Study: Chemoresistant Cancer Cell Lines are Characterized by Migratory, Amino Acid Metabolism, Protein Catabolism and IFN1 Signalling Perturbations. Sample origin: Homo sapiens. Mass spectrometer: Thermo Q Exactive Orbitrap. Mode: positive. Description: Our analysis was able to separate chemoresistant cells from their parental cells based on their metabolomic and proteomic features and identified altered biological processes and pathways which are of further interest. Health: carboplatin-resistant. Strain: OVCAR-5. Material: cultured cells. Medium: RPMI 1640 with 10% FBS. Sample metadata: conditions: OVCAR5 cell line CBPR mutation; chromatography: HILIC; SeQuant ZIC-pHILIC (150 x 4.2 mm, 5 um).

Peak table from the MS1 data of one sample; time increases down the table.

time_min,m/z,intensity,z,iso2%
15.75,234.878,5.6e5,-,-
15.77,128.969,2.4e6,-,-
15.77,885.797,2.2e6,-,-
15.77,1083.757,1.6e6,-,-
15.77,1221.725,1.4e6,-,-
15.77,947.795,1.3e6,-,-
15.77,145.001,1.1e6,-,-
15.77,759.821,9.0e5,-,-
15.77,146.999,5.6e5,-,-
15.78,118.061,2.7e6,-,-
15.78,895.784,2.4e6,-,-
15.78,128.935,2.2e6,-,-
15.78,382.905,1.1e6,-,-
15.78,1095.753,8.3e5,-,-
15.80,1074.741,2.9e6,-,-
15.80,760.792,2.2e6,-,-
15.80,128.972,1.9e6,-,-
15.80,636.792,1.9e6,-,-
15.80,1180.704,9.3e5,-,-
15.80,466.843,7.7e5,-,-
15.80,360.923,6.0e5,-,-
15.80,107.642,5.9e5,-,-
15.81,853.793,3.3e6,-,-
15.81,801.814,2.9e6,-,-
15.81,549.869,2.1e6,-,-
15.81,1231.714,1.6e6,-,-
15.81,169.949,1.5e6,-,-
15.81,1021.758,1.5e6,-,-
15.81,759.322,1.3e6,-,-
15.81,804.756,1.2e6,-,-
15.81,844.774,1.1e6,-,-
15.81,1032.765,1.1e6,-,-
15.81,720.775,1.1e6,-,-
15.81,1222.720,1.1e6,-,-
15.81,864.802,1.0e6,-,-
15.81,1221.224,7.8e5,-,-
15.81,791.794,6.6e5,-,-
15.81,665.819,6.4e5,-,-
15.83,698.793,2.9e6,-,-
15.83,275.914,1.9e6,-,-
